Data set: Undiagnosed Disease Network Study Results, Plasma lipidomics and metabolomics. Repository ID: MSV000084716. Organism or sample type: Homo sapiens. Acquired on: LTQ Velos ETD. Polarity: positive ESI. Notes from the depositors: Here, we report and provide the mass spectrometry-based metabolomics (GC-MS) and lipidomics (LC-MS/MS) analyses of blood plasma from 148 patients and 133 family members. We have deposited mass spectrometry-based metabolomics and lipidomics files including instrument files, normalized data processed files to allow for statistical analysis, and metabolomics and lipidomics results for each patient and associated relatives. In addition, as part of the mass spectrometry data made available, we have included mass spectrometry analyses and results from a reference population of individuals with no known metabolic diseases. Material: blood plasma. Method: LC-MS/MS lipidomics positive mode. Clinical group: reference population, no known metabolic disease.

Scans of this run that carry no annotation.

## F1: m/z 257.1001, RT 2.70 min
| 159.2029 | 0.24 |
| 167.1618 | 0.12 |
| 174.9917 | 0.26 |
| 183.1125 | 0.14 |
| 197.2264 | 0.10 |
| 211.2000 | 0.37 |
| 213.1025 | 0.12 |
| 225.2252 | 0.19 |
| 239.1827 | 1.00 |
| 240.1589 | 0.14 |

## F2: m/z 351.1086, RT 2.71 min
| 123.0417 | 0.64 |
| 186.9122 | 0.61 |
| 193.0844 | 0.28 |
| 237.1098 | 0.69 |
| 249.1469 | 0.51 |
| 263.1252 | 0.35 |
| 291.1210 | 1.00 |
| 291.1574 | 0.45 |
| 293.1363 | 0.37 |
| 333.1316 | 0.26 |

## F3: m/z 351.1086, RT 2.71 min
| 123.0663 | 0.27 |
| 237.0891 | 0.28 |
| 249.2252 | 0.29 |
| 251.1999 | 0.27 |
| 269.1211 | 0.23 |
| 291.1297 | 0.81 |
| 293.2000 | 0.51 |
| 305.2472 | 0.34 |
| 319.1458 | 0.21 |
| 333.2959 | 1.00 |

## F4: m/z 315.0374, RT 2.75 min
| 167.1982 | 0.09 |
| 181.1532 | 0.12 |
| 187.2057 | 0.09 |
| 219.1915 | 0.09 |
| 255.1315 | 0.14 |
| 269.2063 | 0.22 |
| 283.0673 | 1.00 |
| 287.2364 | 0.21 |
| 297.1857 | 0.81 |
| 298.1769 | 0.13 |

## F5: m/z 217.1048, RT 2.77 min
| 155.1026 | 0.45 |
| 157.1024 | 0.17 |
| 158.1469 | 0.15 |
| 159.1877 | 0.14 |
| 173.1169 | 0.76 |
| 175.1655 | 0.24 |
| 176.0727 | 0.18 |
| 189.2038 | 0.30 |
| 199.1916 | 1.00 |
| 200.0531 | 0.12 |

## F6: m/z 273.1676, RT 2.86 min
| 201.2176 | 0.07 |
| 213.1937 | 0.18 |
| 215.0976 | 0.08 |
| 227.1749 | 0.25 |
| 229.1862 | 0.05 |
| 238.1533 | 0.06 |
| 241.1754 | 0.15 |
| 245.2550 | 0.17 |
| 255.2068 | 1.00 |
| 256.1169 | 0.49 |

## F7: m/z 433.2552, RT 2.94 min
| 123.0997 | 0.09 |
| 303.1063 | 0.12 |
| 329.1385 | 0.08 |
| 345.2026 | 0.13 |
| 373.1823 | 0.20 |
| 375.1958 | 0.09 |
| 397.1551 | 0.18 |
| 398.3113 | 0.17 |
| 415.1686 | 0.87 |
| 416.1843 | 1.00 |

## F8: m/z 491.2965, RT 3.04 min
| 361.1972 | 0.18 |
| 403.2477 | 0.18 |
| 417.3554 | 0.16 |
| 431.3459 | 0.38 |
| 433.2187 | 0.26 |
| 455.3936 | 0.15 |
| 456.2946 | 0.28 |
| 472.5486 | 0.24 |
| 473.3300 | 1.00 |
| 474.3165 | 0.64 |

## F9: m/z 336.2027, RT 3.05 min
| 97.0717 | 0.23 |
| 115.1045 | 0.32 |
| 123.1545 | 0.30 |
| 131.0780 | 0.20 |
| 206.1925 | 0.16 |
| 276.1787 | 0.16 |
| 285.2216 | 0.17 |
| 301.1510 | 0.21 |
| 318.2526 | 1.00 |
| 319.2254 | 0.58 |

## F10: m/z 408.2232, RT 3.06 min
| 99.0154 | 0.34 |
| 101.1387 | 0.25 |
| 111.1383 | 0.25 |
| 113.0208 | 0.40 |
| 115.1003 | 0.33 |
| 169.1025 | 0.27 |
| 373.2743 | 0.32 |
| 389.2794 | 0.41 |
| 390.3013 | 0.89 |
| 391.2130 | 1.00 |

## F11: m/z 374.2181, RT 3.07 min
| 97.0652 | 0.48 |
| 109.0657 | 0.59 |
| 109.1010 | 0.71 |
| 113.0593 | 0.69 |
| 123.0807 | 1.00 |
| 153.0549 | 0.47 |
| 300.0120 | 0.42 |
| 357.2053 | 0.69 |

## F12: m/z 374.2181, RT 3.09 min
| 205.2150 | 0.08 |
| 263.1940 | 0.08 |
| 298.1772 | 0.11 |
| 315.2565 | 0.18 |
| 329.3582 | 0.15 |
| 333.3000 | 0.11 |
| 339.2816 | 0.12 |
| 340.3899 | 0.15 |
| 357.2789 | 1.00 |
| 358.2136 | 0.59 |

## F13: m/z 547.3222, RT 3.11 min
| 357.2189 | 0.22 |
| 417.2107 | 0.78 |
| 459.2686 | 0.22 |
| 487.2380 | 0.23 |
| 512.4254 | 0.34 |
| 515.3000 | 0.27 |
| 528.7657 | 0.58 |
| 529.4607 | 1.00 |
| 530.3551 | 0.64 |
| 547.3284 | 0.29 |

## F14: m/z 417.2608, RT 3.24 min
| 97.1303 | 0.05 |
| 99.0454 | 0.07 |
| 113.0915 | 0.05 |
| 122.9800 | 0.06 |
| 156.9580 | 0.06 |
| 341.2249 | 0.12 |
| 355.2136 | 0.05 |
| 373.2004 | 0.05 |
| 383.1525 | 0.28 |
| 401.0659 | 1.00 |

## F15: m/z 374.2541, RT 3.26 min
| 86.0845 | 0.33 |
| 111.1356 | 0.05 |
| 113.1019 | 0.14 |
| 146.0770 | 0.55 |
| 169.2119 | 0.09 |
| 297.1585 | 0.16 |
| 329.3882 | 0.06 |
| 339.2427 | 0.19 |
| 356.3596 | 0.23 |
| 357.2370 | 1.00 |

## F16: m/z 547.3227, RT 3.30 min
| 357.2578 | 0.12 |
| 417.2063 | 0.60 |
| 459.3119 | 0.13 |
| 487.2114 | 0.26 |
| 489.2737 | 0.19 |
| 512.3225 | 0.28 |
| 515.3226 | 0.20 |
| 528.6114 | 0.53 |
| 529.4182 | 1.00 |
| 530.3383 | 0.89 |

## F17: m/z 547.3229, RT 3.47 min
| 417.2936 | 0.64 |
| 418.2158 | 0.14 |
| 459.3365 | 0.13 |
| 487.2888 | 0.19 |
| 489.4312 | 0.15 |
| 512.4055 | 0.30 |
| 515.3612 | 0.16 |
| 528.7908 | 0.49 |
| 529.4742 | 1.00 |
| 530.3408 | 0.93 |

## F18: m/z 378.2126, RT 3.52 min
| 97.0636 | 0.45 |
| 111.0896 | 0.26 |
| 113.0936 | 0.39 |
| 115.1069 | 0.48 |
| 141.0752 | 0.31 |
| 157.1017 | 0.48 |
| 248.1116 | 0.33 |
| 343.2709 | 0.21 |
| 360.1135 | 0.92 |
| 361.2641 | 1.00 |

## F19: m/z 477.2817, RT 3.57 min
| 347.2835 | 0.12 |
| 377.2388 | 0.09 |
| 389.2389 | 0.09 |
| 417.2630 | 0.19 |
| 419.2646 | 0.12 |
| 441.2475 | 0.13 |
| 442.2946 | 0.13 |
| 458.4186 | 0.10 |
| 459.3219 | 1.00 |
| 460.2709 | 0.59 |

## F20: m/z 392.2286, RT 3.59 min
| 97.0249 | 0.24 |
| 99.0354 | 0.27 |
| 112.9973 | 0.30 |
| 123.0749 | 0.12 |
| 157.0752 | 0.26 |
| 169.0888 | 0.12 |
| 171.1710 | 0.13 |
| 357.1821 | 0.44 |
| 374.3044 | 0.56 |
| 375.1655 | 1.00 |

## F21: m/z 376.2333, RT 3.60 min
| 97.0496 | 0.11 |
| 99.0606 | 0.45 |
| 123.0757 | 0.12 |
| 157.0173 | 0.61 |
| 169.1347 | 0.10 |
| 299.2042 | 0.12 |
| 341.1657 | 0.46 |
| 344.1834 | 0.16 |
| 358.3794 | 0.23 |
| 359.1675 | 1.00 |

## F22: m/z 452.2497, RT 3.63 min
| 99.0452 | 0.36 |
| 113.0387 | 0.43 |
| 123.0062 | 0.24 |
| 387.2823 | 0.27 |
| 388.2177 | 0.58 |
| 395.1014 | 0.69 |
| 396.1312 | 1.00 |
| 433.2588 | 0.58 |
| 434.2297 | 0.93 |
| 435.3220 | 0.53 |

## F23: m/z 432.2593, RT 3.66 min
| 97.0714 | 0.04 |
| 99.0833 | 0.04 |
| 113.1318 | 0.06 |
| 157.1629 | 0.04 |
| 227.1492 | 0.04 |
| 302.2388 | 0.05 |
| 355.2280 | 0.04 |
| 387.2521 | 0.04 |
| 397.2343 | 0.13 |
| 415.2869 | 1.00 |

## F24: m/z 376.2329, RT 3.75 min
| 97.0943 | 0.13 |
| 99.0270 | 0.44 |
| 113.0846 | 0.10 |
| 115.0872 | 0.10 |
| 157.0254 | 0.58 |
| 169.1671 | 0.11 |
| 341.1650 | 0.56 |
| 344.2030 | 0.15 |
| 358.3065 | 0.23 |
| 359.1690 | 1.00 |

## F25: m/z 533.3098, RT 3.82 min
| 403.1909 | 0.32 |
| 445.3059 | 0.16 |
| 473.2277 | 0.49 |
| 475.3356 | 0.19 |
| 497.3704 | 0.23 |
| 498.2735 | 0.50 |
| 501.3431 | 0.22 |
| 515.3916 | 1.00 |
| 516.3224 | 0.97 |
| 524.9308 | 0.66 |

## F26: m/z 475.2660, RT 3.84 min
| 111.0693 | 0.05 |
| 123.0373 | 0.07 |
| 157.0153 | 0.06 |
| 346.2330 | 0.07 |
| 399.2092 | 0.05 |
| 416.2046 | 0.04 |
| 441.2922 | 0.21 |
| 457.3952 | 0.05 |
| 458.3308 | 0.13 |
| 459.2551 | 1.00 |

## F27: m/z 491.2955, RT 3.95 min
| 113.1057 | 0.13 |
| 123.1352 | 0.23 |
| 157.0282 | 0.13 |
| 362.2425 | 0.34 |
| 415.1594 | 0.14 |
| 432.2588 | 0.26 |
| 457.2257 | 0.34 |
| 473.4548 | 0.21 |
| 474.4933 | 1.00 |
| 475.2600 | 0.71 |

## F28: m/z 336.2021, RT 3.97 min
| 115.1382 | 0.13 |
| 123.0926 | 0.14 |
| 222.1694 | 0.10 |
| 248.0825 | 0.12 |
| 273.1416 | 0.09 |
| 290.2302 | 0.11 |
| 300.3517 | 0.12 |
| 301.1889 | 0.10 |
| 318.1647 | 1.00 |
| 319.2083 | 0.53 |

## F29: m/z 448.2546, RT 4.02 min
| 97.0877 | 0.13 |
| 99.0913 | 0.16 |
| 169.1555 | 0.29 |
| 318.2489 | 0.24 |
| 371.1887 | 0.18 |
| 392.0890 | 0.84 |
| 413.1492 | 0.41 |
| 429.3694 | 0.18 |
| 430.3435 | 0.42 |
| 431.2426 | 1.00 |

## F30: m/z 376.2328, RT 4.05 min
| 97.0440 | 0.11 |
| 99.0259 | 0.38 |
| 113.0265 | 0.08 |
| 132.1322 | 0.80 |
| 133.0703 | 0.26 |
| 157.0496 | 0.50 |
| 169.1317 | 0.09 |
| 341.1421 | 0.45 |
| 358.2873 | 0.20 |
| 359.1517 | 1.00 |

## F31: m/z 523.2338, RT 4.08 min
| 337.0347 | 0.10 |
| 393.3557 | 0.21 |
| 409.3101 | 0.12 |
| 461.3950 | 0.13 |
| 463.1999 | 0.24 |
| 465.2455 | 1.00 |
| 479.3220 | 0.10 |
| 504.4882 | 0.32 |
| 505.3511 | 0.58 |
| 506.3077 | 0.20 |

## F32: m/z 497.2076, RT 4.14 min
| 197.0627 | 0.13 |
| 301.1895 | 0.03 |
| 401.2268 | 0.43 |
| 409.1523 | 0.02 |
| 419.2122 | 1.00 |
| 441.1472 | 0.04 |
| 447.1827 | 0.21 |
| 465.1683 | 0.48 |
| 465.8094 | 0.02 |
| 479.1756 | 0.27 |

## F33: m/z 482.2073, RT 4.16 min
| 351.2024 | 0.05 |
| 352.2928 | 0.05 |
| 367.1493 | 0.06 |
| 421.2735 | 0.06 |
| 422.2046 | 0.05 |
| 424.3099 | 0.04 |
| 447.2753 | 0.04 |
| 463.2903 | 0.15 |
| 464.2754 | 0.21 |
| 465.2137 | 1.00 |

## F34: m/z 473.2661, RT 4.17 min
| 230.2692 | 0.17 |
| 343.2282 | 0.14 |
| 385.2455 | 0.16 |
| 413.1573 | 0.22 |
| 415.3453 | 0.15 |
| 437.2718 | 0.28 |
| 438.3053 | 0.13 |
| 454.4910 | 0.14 |
| 455.3181 | 1.00 |
| 456.2966 | 0.62 |

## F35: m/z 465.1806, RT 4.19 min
| 331.1628 | 0.05 |
| 369.2769 | 0.01 |
| 377.1642 | 0.03 |
| 387.2195 | 0.64 |
| 409.1160 | 0.53 |
| 409.7870 | 0.02 |
| 433.1622 | 1.00 |
| 433.8704 | 0.04 |

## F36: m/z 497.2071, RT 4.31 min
| 197.0791 | 0.14 |
| 301.1850 | 0.03 |
| 401.2584 | 0.44 |
| 418.6545 | 0.06 |
| 419.2852 | 1.00 |
| 440.1737 | 0.03 |
| 441.1896 | 0.05 |
| 447.2191 | 0.24 |
| 465.2277 | 0.53 |
| 479.2592 | 0.27 |

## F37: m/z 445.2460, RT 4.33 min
| 385.2218 | 0.22 |
| 387.1465 | 0.13 |
| 399.3106 | 0.14 |
| 409.1588 | 0.26 |
| 410.2274 | 0.22 |
| 426.4144 | 0.15 |
| 427.2686 | 1.00 |
| 428.2208 | 0.85 |
| 429.0938 | 0.56 |
| 436.7840 | 0.41 |

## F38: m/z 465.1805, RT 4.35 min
| 331.1883 | 0.05 |
| 369.2141 | 0.01 |
| 377.1398 | 0.03 |
| 387.2114 | 0.60 |
| 387.8229 | 0.01 |
| 409.1287 | 0.47 |
| 433.1617 | 1.00 |

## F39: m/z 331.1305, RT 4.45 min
| 101.0587 | 0.04 |
| 175.0136 | 0.70 |
| 181.0530 | 0.08 |
| 227.1430 | 0.08 |
| 231.1068 | 0.39 |
| 252.9894 | 0.02 |
| 275.0711 | 1.00 |
| 301.1844 | 0.03 |
| 313.2069 | 0.12 |
| 314.2453 | 0.04 |

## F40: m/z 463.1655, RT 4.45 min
| 147.1172 | 0.01 |
| 275.0086 | 0.14 |
| 351.0400 | 0.19 |
| 407.1026 | 1.00 |
| 463.1646 | 0.30 |

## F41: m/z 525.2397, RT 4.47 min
| 281.0058 | 0.15 |
| 337.2169 | 0.11 |
| 395.2292 | 0.15 |
| 437.2170 | 0.11 |
| 465.1853 | 0.90 |
| 466.2000 | 1.00 |
| 467.1758 | 0.59 |
| 483.2182 | 0.39 |
| 506.5569 | 0.20 |
| 507.2786 | 0.27 |

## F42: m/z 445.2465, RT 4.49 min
| 255.1713 | 0.26 |
| 347.1246 | 0.17 |
| 385.2223 | 0.19 |
| 399.2733 | 0.22 |
| 409.3303 | 0.24 |
| 426.3536 | 0.27 |
| 427.3222 | 1.00 |
| 428.3358 | 0.82 |
| 429.1380 | 0.49 |
| 436.8155 | 0.52 |

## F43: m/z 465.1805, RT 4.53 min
| 331.2065 | 0.04 |
| 369.2218 | 0.01 |
| 377.1152 | 0.03 |
| 387.2010 | 0.63 |
| 409.1556 | 0.21 |
| 433.1682 | 1.00 |

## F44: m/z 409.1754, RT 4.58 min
| 295.0574 | 0.12 |
| 321.2668 | 0.12 |
| 331.1322 | 0.66 |
| 349.2973 | 0.25 |
| 353.1341 | 0.14 |
| 363.2513 | 0.12 |
| 373.3631 | 0.14 |
| 377.1013 | 1.00 |
| 390.3622 | 0.17 |
| 391.2605 | 0.84 |

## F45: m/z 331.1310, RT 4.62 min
| 83.0770 | 0.09 |
| 101.0281 | 0.04 |
| 175.0241 | 0.63 |
| 181.0488 | 0.06 |
| 226.9949 | 0.08 |
| 231.0602 | 0.37 |
| 275.0405 | 1.00 |
| 283.1017 | 0.02 |
| 301.2345 | 0.01 |
| 313.2356 | 0.09 |

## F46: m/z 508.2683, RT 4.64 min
| 122.0858 | 1.00 |
| 123.0353 | 0.04 |
| 157.0870 | 0.04 |
| 378.3129 | 0.05 |
| 447.3450 | 0.04 |
| 448.2473 | 0.05 |
| 473.3316 | 0.05 |
| 489.3810 | 0.16 |
| 490.3888 | 0.17 |
| 491.3098 | 0.13 |

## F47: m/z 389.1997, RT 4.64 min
| 156.1999 | 0.01 |
| 176.0182 | 0.02 |
| 177.0189 | 0.01 |
| 277.0742 | 0.02 |
| 281.2706 | 0.01 |
| 331.1309 | 0.03 |
| 332.1350 | 0.29 |
| 333.1368 | 1.00 |
| 360.7215 | 0.01 |
| 389.1980 | 0.43 |

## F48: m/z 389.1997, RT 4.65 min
| 331.1328 | 0.11 |
| 332.1517 | 0.59 |
| 333.1071 | 1.00 |
| 371.2751 | 0.02 |
| 372.1846 | 0.01 |

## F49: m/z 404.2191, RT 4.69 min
| 97.0994 | 0.04 |
| 123.1424 | 0.05 |
| 157.1484 | 0.04 |
| 327.1257 | 0.04 |
| 330.1986 | 0.08 |
| 341.1188 | 0.06 |
| 369.0996 | 0.22 |
| 385.3369 | 0.08 |
| 386.3563 | 0.17 |
| 387.1752 | 1.00 |

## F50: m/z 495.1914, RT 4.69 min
| 165.0315 | 0.10 |
| 181.0265 | 0.16 |
| 195.0422 | 0.96 |
| 245.0945 | 0.09 |
| 283.1103 | 0.09 |
| 313.1206 | 0.26 |
| 369.1833 | 0.51 |
| 383.0666 | 0.07 |
| 439.1292 | 1.00 |
| 495.1909 | 0.56 |

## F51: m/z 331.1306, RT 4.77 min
| 83.0812 | 0.10 |
| 175.0493 | 0.72 |
| 181.1046 | 0.04 |
| 227.0704 | 0.07 |
| 231.0830 | 0.38 |
| 271.2234 | 0.02 |
| 275.1105 | 1.00 |
| 301.2733 | 0.03 |
| 313.2338 | 0.14 |
| 314.2520 | 0.03 |

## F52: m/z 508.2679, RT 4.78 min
| 122.0002 | 1.00 |
| 123.1352 | 0.15 |
| 157.1112 | 0.15 |
| 378.2433 | 0.24 |
| 445.3764 | 0.11 |
| 448.2348 | 0.14 |
| 473.2965 | 0.16 |
| 489.4366 | 0.49 |
| 490.3857 | 0.65 |
| 491.2650 | 0.38 |

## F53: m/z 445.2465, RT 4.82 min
| 255.1748 | 0.14 |
| 341.2981 | 0.14 |
| 385.1613 | 0.20 |
| 403.3187 | 0.12 |
| 409.2976 | 0.15 |
| 410.1911 | 0.19 |
| 427.3311 | 1.00 |
| 428.3983 | 0.82 |
| 429.1699 | 0.42 |
| 436.7451 | 0.52 |

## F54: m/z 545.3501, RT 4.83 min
| 283.0882 | 0.16 |
| 370.9900 | 0.14 |
| 469.2330 | 0.14 |
| 485.2156 | 0.26 |
| 487.3068 | 0.18 |
| 510.3520 | 0.24 |
| 513.4611 | 0.13 |
| 526.4762 | 0.18 |
| 527.3667 | 1.00 |
| 528.3560 | 0.53 |

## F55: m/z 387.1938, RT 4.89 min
| 101.0597 | 0.02 |
| 175.0158 | 0.12 |
| 183.0627 | 0.02 |
| 227.0469 | 0.01 |
| 231.0784 | 0.09 |
| 255.1212 | 0.03 |
| 275.0683 | 0.09 |
| 331.1311 | 1.00 |
| 387.1955 | 0.14 |

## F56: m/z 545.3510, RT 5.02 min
| 415.2560 | 0.25 |
| 429.2570 | 0.15 |
| 469.2789 | 0.18 |
| 485.2815 | 0.20 |
| 487.3238 | 0.22 |
| 501.2748 | 0.14 |
| 510.2867 | 0.49 |
| 526.4764 | 0.25 |
| 527.3701 | 1.00 |
| 528.3331 | 0.57 |

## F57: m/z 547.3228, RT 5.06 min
| 417.3526 | 0.30 |
| 459.2140 | 0.20 |
| 487.3397 | 0.18 |
| 489.2825 | 0.18 |
| 511.3517 | 0.16 |
| 512.3727 | 0.15 |
| 528.6899 | 0.75 |
| 529.4597 | 1.00 |
| 530.3365 | 0.64 |
| 538.2811 | 0.22 |

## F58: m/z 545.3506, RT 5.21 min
| 415.1774 | 0.32 |
| 457.4245 | 0.24 |
| 485.2270 | 0.22 |
| 486.9034 | 0.41 |
| 489.1163 | 0.19 |
| 510.3667 | 0.26 |
| 526.2523 | 0.22 |
| 527.3627 | 0.73 |
| 528.3106 | 0.58 |
| 536.1497 | 1.00 |

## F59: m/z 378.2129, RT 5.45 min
| 99.0547 | 0.97 |
| 111.0735 | 0.31 |
| 113.1289 | 0.37 |
| 115.0644 | 0.44 |
| 123.1265 | 0.41 |
| 157.0749 | 0.61 |
| 248.2617 | 0.44 |
| 318.0912 | 0.44 |
| 360.3832 | 0.99 |
| 361.2025 | 1.00 |

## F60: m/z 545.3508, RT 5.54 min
| 272.1979 | 0.76 |
| 273.2897 | 1.00 |
| 274.3353 | 0.12 |
| 415.2435 | 0.03 |
| 431.4436 | 0.02 |
| 486.9958 | 0.05 |
| 510.3220 | 0.04 |
| 526.7890 | 0.03 |
| 527.5685 | 0.12 |
| 528.3192 | 0.07 |

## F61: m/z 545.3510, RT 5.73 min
| 185.0716 | 0.31 |
| 266.2029 | 0.29 |
| 272.3123 | 0.58 |
| 445.3566 | 0.27 |
| 457.2473 | 0.32 |
| 487.3079 | 0.28 |
| 513.0979 | 0.27 |
| 526.7201 | 0.28 |
| 527.4486 | 1.00 |
| 528.4171 | 0.53 |

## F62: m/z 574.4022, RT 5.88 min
| 165.1417 | 0.06 |
| 277.1792 | 0.07 |
| 451.4879 | 0.06 |
| 497.3282 | 0.08 |
| 499.2595 | 0.06 |
| 521.2550 | 0.07 |
| 539.3257 | 0.34 |
| 555.4318 | 0.12 |
| 556.4542 | 1.00 |
| 557.3600 | 0.74 |

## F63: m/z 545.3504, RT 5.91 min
| 310.3326 | 0.21 |
| 317.2663 | 0.25 |
| 427.3014 | 0.28 |
| 466.3465 | 0.20 |
| 468.3830 | 0.18 |
| 499.2239 | 0.35 |
| 501.1828 | 0.18 |
| 510.4100 | 0.36 |
| 527.4434 | 1.00 |
| 528.3243 | 0.72 |

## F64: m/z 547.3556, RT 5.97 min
| 96.9594 | 0.32 |
| 125.0438 | 0.31 |
| 193.2234 | 0.31 |
| 219.9642 | 0.31 |
| 243.8688 | 0.31 |
| 259.7236 | 0.34 |
| 328.1487 | 0.31 |
| 439.4459 | 0.31 |
| 495.2593 | 0.32 |
| 528.5100 | 1.00 |

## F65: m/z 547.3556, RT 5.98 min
| 417.2967 | 0.23 |
| 487.4421 | 0.21 |
| 488.5939 | 0.10 |
| 511.4726 | 0.18 |
| 512.5139 | 0.13 |
| 515.4033 | 0.21 |
| 516.3740 | 0.08 |
| 528.5775 | 0.22 |
| 529.4549 | 1.00 |
| 530.4116 | 0.67 |

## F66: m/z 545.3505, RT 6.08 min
| 113.0156 | 0.17 |
| 286.0163 | 0.18 |
| 372.2148 | 0.18 |
| 450.4067 | 0.33 |
| 484.9691 | 0.27 |
| 487.2463 | 0.26 |
| 510.4478 | 0.30 |
| 526.3287 | 0.58 |
| 527.3021 | 0.80 |
| 528.3012 | 1.00 |

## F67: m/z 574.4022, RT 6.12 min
| 445.2199 | 0.16 |
| 480.9796 | 0.62 |
| 481.6827 | 0.16 |
| 487.3473 | 0.29 |
| 497.2955 | 0.15 |
| 539.3522 | 0.47 |
| 555.7755 | 0.31 |
| 556.4968 | 0.62 |
| 557.3735 | 1.00 |
| 565.3733 | 0.20 |

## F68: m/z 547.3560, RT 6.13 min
| 417.2231 | 0.20 |
| 451.2528 | 0.16 |
| 452.4021 | 0.22 |
| 459.3330 | 0.13 |
| 487.3106 | 0.37 |
| 488.3167 | 0.19 |
| 501.4996 | 0.15 |
| 528.5344 | 0.60 |
| 529.4323 | 1.00 |
| 530.3536 | 0.86 |

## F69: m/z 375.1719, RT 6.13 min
| 263.0474 | 0.48 |
| 319.1101 | 1.00 |
| 375.1729 | 0.64 |

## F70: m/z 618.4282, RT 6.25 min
| 132.1760 | 0.79 |
| 515.3491 | 0.41 |
| 558.1328 | 0.22 |
| 560.4415 | 0.25 |
| 583.3259 | 0.82 |
| 599.7076 | 0.27 |
| 600.6045 | 0.79 |
| 601.3536 | 1.00 |
| 609.1729 | 0.57 |
| 609.9604 | 0.16 |

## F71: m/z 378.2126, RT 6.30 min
| 97.0526 | 0.52 |
| 99.0473 | 0.57 |
| 113.1239 | 0.37 |
| 115.1071 | 0.43 |
| 123.0664 | 0.29 |
| 157.0267 | 0.36 |
| 248.2225 | 0.29 |
| 359.3220 | 0.41 |
| 360.2681 | 1.00 |
| 361.1991 | 0.92 |

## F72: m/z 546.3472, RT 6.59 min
| 103.0387 | 0.06 |
| 104.1068 | 0.04 |
| 133.0865 | 0.02 |
| 165.0901 | 0.02 |
| 184.0736 | 1.00 |
| 185.0774 | 0.35 |
| 186.0780 | 0.23 |
| 277.2154 | 0.02 |
| 528.3359 | 0.03 |
| 546.3462 | 0.07 |

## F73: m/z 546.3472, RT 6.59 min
| 125.0148 | 0.02 |
| 184.0711 | 1.00 |
| 185.0689 | 0.33 |
| 186.0650 | 0.15 |
| 417.2661 | 0.01 |
| 451.3932 | 0.01 |
| 526.4268 | 0.02 |
| 527.4114 | 0.68 |
| 528.4042 | 0.72 |
| 529.4072 | 0.38 |

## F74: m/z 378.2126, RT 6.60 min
| 113.1238 | 0.26 |
| 115.0322 | 0.58 |
| 123.1307 | 0.29 |
| 141.0537 | 0.25 |
| 157.1342 | 0.47 |
| 248.1927 | 0.25 |
| 343.2066 | 0.34 |
| 359.3608 | 0.30 |
| 360.3298 | 0.93 |
| 361.2162 | 1.00 |

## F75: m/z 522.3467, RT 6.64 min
| 104.1067 | 0.03 |
| 124.9996 | 0.02 |
| 184.0736 | 1.00 |
| 185.0772 | 0.40 |
| 186.0778 | 0.27 |
| 503.5036 | 0.02 |
| 504.3373 | 0.03 |

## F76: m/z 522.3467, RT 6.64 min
| 125.0374 | 0.02 |
| 184.0734 | 0.98 |
| 185.0581 | 0.40 |
| 186.0464 | 0.23 |
| 502.3968 | 0.04 |
| 503.4146 | 0.31 |
| 504.3576 | 1.00 |
| 505.0514 | 0.02 |

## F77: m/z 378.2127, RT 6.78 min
| 96.9828 | 0.41 |
| 99.1119 | 0.52 |
| 113.1329 | 0.60 |
| 115.1278 | 0.47 |
| 123.1079 | 0.34 |
| 157.1169 | 0.47 |
| 343.1890 | 0.39 |
| 359.3032 | 0.42 |
| 360.3312 | 1.00 |
| 361.2108 | 0.88 |

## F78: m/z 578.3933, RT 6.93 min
| 405.1996 | 0.05 |
| 518.4568 | 0.06 |
| 519.4570 | 0.07 |
| 520.3483 | 1.00 |
| 542.3732 | 0.05 |
| 543.2770 | 0.12 |
| 559.5043 | 0.10 |
| 560.4030 | 0.22 |
| 561.3886 | 0.24 |
| 569.1535 | 0.05 |

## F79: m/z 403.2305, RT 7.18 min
| 109.1009 | 0.05 |
| 129.0183 | 0.10 |
| 139.0023 | 0.04 |
| 149.0238 | 0.05 |
| 185.0812 | 0.09 |
| 283.2636 | 1.00 |
| 284.2668 | 0.22 |
| 343.2763 | 0.04 |
| 384.2285 | 0.11 |
| 385.3084 | 0.05 |

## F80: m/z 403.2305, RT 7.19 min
| 269.0116 | 0.05 |
| 273.0661 | 0.08 |
| 283.2846 | 0.41 |
| 284.2864 | 0.10 |
| 291.1947 | 0.05 |
| 329.1147 | 1.00 |
| 343.3046 | 0.08 |
| 361.2011 | 0.09 |
| 385.3351 | 0.28 |
| 386.2668 | 0.10 |

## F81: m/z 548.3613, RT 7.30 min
| 184.0703 | 0.27 |
| 185.0917 | 0.07 |
| 186.0580 | 0.02 |
| 487.2209 | 0.01 |
| 528.6066 | 0.03 |
| 529.4378 | 1.00 |
| 530.3882 | 0.48 |

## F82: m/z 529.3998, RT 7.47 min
| 125.0356 | 0.02 |
| 184.0713 | 1.00 |
| 185.0574 | 0.16 |
| 511.4321 | 0.49 |
| 512.4155 | 0.65 |
| 513.2818 | 0.01 |

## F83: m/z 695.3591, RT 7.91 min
| 565.3968 | 0.15 |
| 635.5103 | 0.13 |
| 637.3486 | 0.25 |
| 639.4794 | 0.11 |
| 649.4078 | 0.13 |
| 656.8183 | 0.36 |
| 658.9795 | 0.15 |
| 677.4392 | 0.42 |
| 678.5549 | 0.18 |
| 686.8680 | 1.00 |

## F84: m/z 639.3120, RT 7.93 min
| 338.0273 | 0.04 |
| 393.0867 | 0.06 |
| 394.0902 | 0.10 |
| 395.0921 | 0.07 |
| 525.1793 | 0.04 |
| 526.1847 | 0.18 |
| 527.1872 | 0.31 |
| 582.2468 | 0.34 |
| 583.2499 | 1.00 |
| 639.3123 | 0.15 |

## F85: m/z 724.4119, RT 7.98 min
| 184.0424 | 0.35 |
| 535.4168 | 0.30 |
| 577.5193 | 0.33 |
| 617.9854 | 0.27 |
| 663.2500 | 0.57 |
| 664.3906 | 0.38 |
| 705.5150 | 0.37 |
| 706.4918 | 1.00 |
| 707.4363 | 0.70 |
| 716.1075 | 0.26 |

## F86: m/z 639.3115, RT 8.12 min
| 283.2638 | 0.03 |
| 311.2948 | 0.02 |
| 393.0869 | 0.03 |
| 394.0913 | 0.04 |
| 395.0922 | 0.03 |
| 526.1848 | 0.09 |
| 527.1882 | 0.19 |
| 582.2471 | 0.23 |
| 583.2505 | 1.00 |
| 639.3123 | 0.30 |

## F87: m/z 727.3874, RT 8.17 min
| 123.0420 | 0.03 |
| 184.0737 | 0.03 |
| 369.1824 | 0.14 |
| 370.1859 | 0.02 |
| 557.2085 | 0.06 |
| 613.2695 | 0.45 |
| 614.2741 | 0.10 |
| 669.3317 | 1.00 |
| 670.3370 | 0.30 |
| 727.3856 | 0.27 |

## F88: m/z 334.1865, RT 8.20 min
| 99.1277 | 0.23 |
| 101.0314 | 0.30 |
| 115.0739 | 0.24 |
| 157.1139 | 0.24 |
| 167.0694 | 0.15 |
| 169.1512 | 0.28 |
| 171.1190 | 0.20 |
| 299.0840 | 0.20 |
| 316.2151 | 0.44 |
| 317.1340 | 1.00 |

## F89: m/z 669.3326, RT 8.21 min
| 181.0265 | 0.04 |
| 245.0945 | 0.03 |
| 283.1102 | 0.04 |
| 313.1207 | 0.10 |
| 339.1730 | 0.02 |
| 369.1833 | 0.55 |
| 383.1989 | 0.02 |
| 557.2080 | 0.31 |
| 613.2704 | 1.00 |
| 669.3328 | 0.87 |

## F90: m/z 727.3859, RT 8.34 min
| 111.0374 | 0.03 |
| 123.0414 | 0.11 |
| 154.1986 | 0.04 |
| 237.1111 | 0.04 |
| 369.1820 | 0.10 |
| 376.3207 | 0.04 |
| 556.2337 | 0.04 |
| 613.2703 | 0.45 |
| 669.3323 | 1.00 |
| 727.3846 | 0.26 |

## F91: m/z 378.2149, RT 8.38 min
| 97.0647 | 0.01 |
| 98.9752 | 0.03 |
| 99.0439 | 0.02 |
| 115.0756 | 0.01 |
| 318.2110 | 1.00 |
| 319.1950 | 0.11 |
| 336.2215 | 0.27 |

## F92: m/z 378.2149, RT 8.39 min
| 96.9475 | 0.08 |
| 99.1021 | 0.10 |
| 141.0947 | 0.06 |
| 157.0186 | 0.07 |
| 195.1187 | 0.06 |
| 318.2216 | 1.00 |
| 319.1867 | 0.53 |
| 336.2076 | 0.11 |
| 360.2925 | 0.17 |
| 361.2339 | 0.25 |

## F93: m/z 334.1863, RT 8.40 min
| 97.1261 | 0.21 |
| 99.0669 | 0.16 |
| 101.0265 | 0.19 |
| 109.1158 | 0.17 |
| 113.0864 | 0.16 |
| 115.1060 | 0.25 |
| 157.1261 | 0.16 |
| 169.1365 | 0.19 |
| 316.0844 | 0.37 |
| 317.1238 | 1.00 |

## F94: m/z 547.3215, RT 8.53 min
| 415.2881 | 0.09 |
| 417.3400 | 0.08 |
| 433.3378 | 0.31 |
| 447.3404 | 0.07 |
| 459.2654 | 0.08 |
| 487.3723 | 0.21 |
| 511.4046 | 0.09 |
| 528.6331 | 0.32 |
| 529.4438 | 1.00 |
| 530.4103 | 0.35 |

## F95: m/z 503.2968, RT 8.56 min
| 264.2585 | 0.16 |
| 373.3115 | 0.12 |
| 377.2414 | 0.14 |
| 443.3513 | 0.13 |
| 445.3812 | 0.10 |
| 466.7982 | 0.11 |
| 468.4208 | 0.14 |
| 484.3460 | 0.17 |
| 485.3427 | 1.00 |
| 486.3000 | 0.42 |

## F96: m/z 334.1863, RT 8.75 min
| 97.0749 | 0.32 |
| 109.1453 | 0.19 |
| 113.0715 | 0.30 |
| 115.0935 | 0.21 |
| 149.1769 | 0.17 |
| 169.1131 | 0.25 |
| 171.1986 | 0.32 |
| 299.2094 | 0.27 |
| 316.1745 | 0.32 |
| 317.2339 | 1.00 |

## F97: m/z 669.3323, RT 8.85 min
| 181.0263 | 0.18 |
| 245.0941 | 0.07 |
| 283.1099 | 0.12 |
| 313.1204 | 0.30 |
| 369.1830 | 1.00 |
| 383.1988 | 0.04 |
| 501.1445 | 0.04 |
| 557.2075 | 0.57 |
| 613.2698 | 0.92 |
| 669.3322 | 0.42 |

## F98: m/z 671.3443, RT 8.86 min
| 197.0578 | 0.16 |
| 313.1203 | 0.20 |
| 363.1724 | 0.23 |
| 369.1830 | 0.42 |
| 370.1864 | 0.62 |
| 371.1890 | 0.45 |
| 558.2098 | 0.26 |
| 559.2128 | 0.47 |
| 614.2721 | 0.34 |
| 615.2757 | 1.00 |

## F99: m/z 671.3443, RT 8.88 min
| 475.3230 | 0.06 |
| 558.3000 | 0.07 |
| 575.4135 | 0.30 |
| 593.3821 | 0.59 |
| 613.4985 | 0.16 |
| 614.3930 | 1.00 |
| 615.3257 | 0.56 |
| 621.3598 | 0.15 |
| 639.3539 | 0.29 |
| 653.4667 | 0.17 |

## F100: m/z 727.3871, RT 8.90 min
| 309.2132 | 0.32 |
| 425.2056 | 0.35 |
| 483.3115 | 0.44 |
| 597.4493 | 0.93 |
| 639.4146 | 0.63 |
| 667.3574 | 1.00 |
| 669.5418 | 0.74 |
| 681.3205 | 0.37 |
| 709.6236 | 0.82 |
| 710.5242 | 0.38 |
